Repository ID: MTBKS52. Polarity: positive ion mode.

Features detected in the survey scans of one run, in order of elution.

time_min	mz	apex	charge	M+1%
14.32	161.973	8.9e0	-	-
14.32	648.654	6.1e0	-	-
14.33	616.409	4.6e1	-	-
14.33	115.963	2.9e1	-	-
14.33	241.893	2.1e1	-	-
14.34	245.880	2.8e1	-	-
14.34	438.385	1.2e1	-	-
14.34	178.993	1.0e1	-	-
14.34	401.272	7.1e0	-	-
14.35	539.196	3.4e1	-	-
14.35	540.447	9.6e0	-	-
14.36	453.786	1.0e1	-	-
14.36	582.394	6.1e0	-	-
14.37	506.257	1.1e1	-	-
14.37	128.948	6.1e0	-	-
14.38	112.519	3.1e1	-	-
14.38	101.068	1.6e1	-	-
14.38	100.954	9.9e0	-	-
14.38	578.196	9.1e0	-	-
14.38	140.995	4.8e1	-	-
14.39	271.096	1.4e1	-	-
14.39	716.196	6.1e0	-	-
14.41	223.990	2.3e1	-	-
14.41	834.615	8.1e0	-	-
14.41	504.466	8.1e0	-	-
14.42	448.255	4.4e1	-	-
14.42	144.981	1.3e1	-	-
14.42	117.965	1.0e1	-	-
14.42	178.986	9.1e0	-	-
14.42	751.511	7.1e0	-	-
14.43	117.962	1.2e1	-	-
14.43	536.506	1.0e1	-	-
14.43	336.314	1.0e1	-	-
14.43	508.479	6.1e0	-	-
14.43	165.990	1.9e1	-	-
14.43	270.599	1.6e1	-	-
14.43	494.475	1.3e1	-	-
14.43	532.478	9.1e0	-	-
14.43	493.441	9.1e0	-	-
14.43	552.551	8.1e0	-	-
14.45	270.093	3.8e1	-	-
14.45	112.518	3.5e1	-	-
14.45	453.775	1.5e1	-	-
14.45	449.254	8.1e0	-	-
14.46	142.993	2.0e1	-	-
14.46	526.418	1.1e1	-	-
14.46	453.407	6.1e0	-	-
14.47	101.069	1.9e1	-	-
14.47	302.974	1.0e1	-	-
14.47	490.447	9.4e0	-	-
14.48	271.098	2.3e1	-	-
14.48	450.404	7.4e0	-	-
14.49	183.972	8.5e0	-	-
14.49	606.609	7.1e0	-	-
14.49	553.543	7.1e0	-	-
14.49	101.075	2.4e1	-	-
14.49	422.381	1.7e1	-	-
14.49	685.121	1.1e1	-	-
14.49	650.666	1.0e1	-	-
14.49	590.570	8.7e0	-	-
14.49	454.440	7.1e0	-	-
14.49	551.521	7.1e0	-	-
14.49	511.216	6.1e0	-	-
14.50	284.909	2.6e1	-	-
14.50	290.609	2.2e1	-	-
14.50	658.514	1.4e1	-	-
14.50	624.642	1.1e1	-	-
14.51	541.187	3.2e1	-	-
14.51	284.912	2.4e1	-	-
14.51	483.270	2.2e1	-	-
14.51	117.957	1.2e1	-	-
14.51	664.676	8.1e0	-	-
14.51	487.362	8.1e0	-	-
14.51	484.489	6.1e0	-	-
14.52	100.012	2.0e1	-	-
14.52	489.329	6.1e0	-	-
14.53	140.999	5.0e1	-	-
14.53	448.253	4.7e1	-	-
14.53	113.515	1.2e1	-	-
14.53	138.969	1.0e1	-	-
14.53	544.463	9.1e0	-	-
14.53	554.574	9.1e0	-	-
14.53	928.250	8.1e0	-	-
14.53	355.291	7.1e0	-	-
14.53	567.563	7.1e0	-	-
14.54	367.190	2.6e1	-	-
14.54	454.423	8.1e0	-	-
14.54	415.320	6.1e0	-	-
14.54	613.195	1.2e1	-	-
14.54	643.610	8.1e0	-	-
14.54	112.089	7.1e0	-	-
14.54	485.269	7.1e0	-	-
14.55	117.961	1.1e1	-	-
14.55	468.457	9.1e0	-	-
14.55	518.480	8.1e0	-	-
14.55	625.647	5.2e0	-	-
14.56	114.018	1.3e1	-	-
14.56	715.185	7.1e0	-	-
14.57	610.612	1.0e1	-	-
14.57	603.553	1.0e1	-	-
14.57	270.600	9.1e0	-	-
14.58	312.265	1.9e1	-	-
14.58	550.536	1.7e1	-	-
14.58	546.458	1.5e1	-	-
14.58	338.342	1.4e1	-	-
14.58	582.602	1.2e1	-	-
14.58	429.332	7.7e0	-	-
14.59	110.016	2.2e1	-	-
14.59	244.882	1.3e1	-	-
14.59	112.080	9.8e0	-	-
14.59	453.805	9.1e0	-	-
14.60	478.430	1.0e1	-	-
14.60	543.183	1.0e1	-	-
14.60	592.563	1.0e1	-	-
14.61	622.611	1.5e1	-	-
14.61	480.458	1.4e1	-	-
14.61	490.451	1.1e1	-	-
14.61	452.390	1.0e1	-	-
14.61	579.570	8.1e0	-	-
14.61	650.625	7.1e0	-	-
14.62	508.469	1.2e1	-	-
14.62	100.957	1.2e1	-	-
14.62	413.305	1.1e1	-	-
14.62	616.557	1.1e1	-	-
14.63	313.270	3.4e1	-	-
14.63	271.599	8.4e0	-	-
14.64	142.992	2.4e1	-	-
14.64	590.563	1.5e1	-	-
14.64	286.904	1.1e1	-	-
14.65	165.989	1.6e1	-	-
14.65	638.647	1.0e1	-	-
14.65	114.019	9.1e0	-	-
14.65	514.513	6.2e0	-	-
14.65	113.960	1.6e1	-	-
14.65	101.010	1.2e1	-	-
14.65	526.426	1.0e1	-	-
14.65	650.647	9.1e0	-	-
14.65	625.649	7.1e0	-	-
14.65	640.144	6.1e0	-	-
14.66	483.271	1.9e1	-	-
14.66	537.502	6.1e0	-	-
14.67	145.959	2.8e1	-	-
14.67	245.883	2.5e1	-	-
14.68	100.015	1.5e1	-	-
14.68	138.974	1.2e1	-	-
14.68	619.431	1.1e1	-	-
14.68	380.330	1.0e1	-	-
14.69	562.523	1.2e1	-	-
14.69	591.559	9.1e0	-	-
14.70	774.582	6.6e0	-	-
14.71	112.518	4.3e1	-	-
14.71	617.409	2.3e1	-	-
14.71	270.594	1.3e1	-	-
14.71	540.188	1.8e1	-	-
14.73	115.965	2.5e1	-	-
14.73	110.019	2.2e1	-	-
14.73	616.413	1.8e1	-	-
14.73	578.558	1.5e1	-	-
14.73	113.964	1.5e1	-	-
14.73	256.920	1.3e1	-	-
14.73	648.632	1.2e1	-	-
14.74	588.548	1.2e1	-	-
14.74	687.111	1.1e1	-	-
14.74	751.518	7.1e0	-	-
14.75	466.264	4.8e1	-	-
14.75	502.448	7.1e0	-	-
14.76	112.515	2.6e1	-	-
14.76	467.274	2.4e1	-	-
14.76	582.598	1.7e1	-	-
14.76	495.475	9.1e0	-	-
14.76	504.464	1.3e1	-	-
14.76	611.621	9.1e0	-	-
14.76	494.802	9.1e0	-	-
14.77	542.195	2.2e1	-	-
14.77	534.499	2.2e1	-	-
14.77	494.457	1.7e1	-	-
14.78	312.254	1.5e1	-	-
14.78	560.525	1.4e1	-	-
14.78	507.478	1.0e1	-	-
14.78	100.956	8.1e0	-	-
14.79	138.980	1.3e1	-	-
14.79	576.539	1.3e1	-	-
14.80	550.537	1.6e1	-	-
14.80	523.513	9.1e0	-	-
14.81	182.963	4.8e1	-	-
14.81	156.989	1.2e1	-	-
14.82	541.192	4.7e1	-	-
14.82	639.132	1.9e1	-	-
14.82	676.688	6.3e0	-	-
14.82	241.885	2.2e1	-	-
14.82	634.639	2.0e1	-	-
14.82	588.538	1.6e1	-	-
14.82	114.015	1.5e1	-	-
14.82	537.508	1.3e1	-	-
14.82	682.141	8.1e0	-	-
14.82	247.889	7.1e0	-	-
14.83	223.990	2.9e1	-	-
14.83	101.073	2.7e1	-	-
14.83	271.093	2.4e1	-	-
14.83	604.573	1.7e1	-	-
